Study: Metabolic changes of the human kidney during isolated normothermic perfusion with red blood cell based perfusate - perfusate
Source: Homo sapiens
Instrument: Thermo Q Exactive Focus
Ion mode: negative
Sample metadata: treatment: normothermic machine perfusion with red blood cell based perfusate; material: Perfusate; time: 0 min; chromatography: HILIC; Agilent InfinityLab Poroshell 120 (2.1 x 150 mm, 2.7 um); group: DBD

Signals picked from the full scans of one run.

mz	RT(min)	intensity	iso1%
183.934	3.54	4.8e4	-
292.008	3.54	4.4e4	-
239.005	3.54	1.5e5	-
237.008	3.54	1.5e5	-
257.939	3.54	1.5e5	-
277.059	3.54	1.3e5	10
229.119	3.54	6.2e4	-
241.002	3.54	5.5e4	-
213.964	3.54	5.4e4	-
290.011	3.54	3.5e4	-
176.859	3.54	3.5e4	-
157.944	3.54	2.9e4	-
184.005	3.55	2.6e5	5
151.026	3.55	1.9e5	12
239.913	3.55	8.6e4	-
217.854	3.55	8.1e4	-
204.942	3.55	5.3e4	-
162.931	3.55	4.9e4	-
237.916	3.55	1.3e5	-
123.022	3.55	4.2e4	-
151.028	3.56	1.0e5	-
161.935	3.57	2.5e5	-
134.938	3.57	6.0e4	-
186.002	3.58	1.7e5	-
149.025	3.58	8.6e4	-
118.927	3.58	8.0e4	-
176.961	3.58	1.9e5	-
173.968	3.58	1.4e5	-
439.969	3.58	8.0e4	-
175.964	3.58	6.6e4	-
151.022	3.58	2.9e4	-
132.954	3.59	1.4e5	-
270.798	3.59	4.6e4	-
203.946	3.59	3.4e4	-
267.036	3.60	4.9e4	-
268.801	3.60	7.1e4	-
265.039	3.60	5.0e4	-
266.804	3.60	4.1e4	-
497.928	3.60	3.4e4	-
162.934	3.61	5.6e4	-
384.007	3.61	3.4e4	-
152.883	3.61	1.5e5	-
382.010	3.61	1.3e5	-
131.071	3.61	8.3e4	-
201.983	3.61	4.9e4	-
262.090	3.61	3.8e4	-
243.135	3.61	3.1e4	-
263.084	3.62	1.4e5	-
212.839	3.62	3.8e4	-
210.842	3.63	7.0e4	-
441.966	3.63	3.0e4	-
143.071	3.64	7.5e4	-
208.845	3.64	5.2e4	-
228.803	3.64	3.1e4	-
380.013	3.65	1.8e5	-
236.799	3.65	4.1e4	-
112.084	3.65	4.0e4	-
334.044	3.65	2.9e4	-
297.064	3.65	9.3e4	-
437.972	3.65	6.3e4	-
205.987	3.65	3.8e4	-
157.976	3.65	3.8e4	-
150.886	3.66	1.4e5	-
299.061	3.66	6.2e4	-
146.046	3.67	2.7e5	-
234.802	3.67	4.6e4	-
134.936	3.67	6.9e4	-
230.801	3.67	4.3e4	-
360.059	3.68	4.0e4	-
231.802	3.68	3.2e4	-
259.936	3.69	5.5e4	-
105.019	3.69	4.2e4	-
134.852	3.70	6.9e4	-
145.087	3.70	2.9e4	-
112.019	3.71	4.8e4	-
261.822	3.72	7.8e4	-
112.083	3.72	5.6e4	-
134.938	3.73	5.6e4	-
112.084	3.74	4.4e4	-
134.852	3.75	7.1e4	-
112.020	3.75	6.0e4	-
140.986	3.76	3.2e4	-
232.801	3.76	3.0e4	-
325.055	3.76	4.0e4	-
189.113	3.77	6.2e4	-
255.822	3.77	5.6e4	-
235.864	3.78	3.4e4	-
162.940	3.79	3.8e4	-
134.936	3.80	6.9e4	-
112.083	3.80	6.3e4	-
237.861	3.80	3.6e4	-
114.056	3.81	6.7e4	-
257.820	3.81	6.6e4	-
209.129	3.81	3.7e4	-
134.937	3.82	7.3e4	-
232.801	3.82	3.2e4	-
259.820	3.83	6.2e4	-
112.084	3.83	5.5e4	-
118.969	3.83	5.2e4	-
258.821	3.86	6.0e4	-
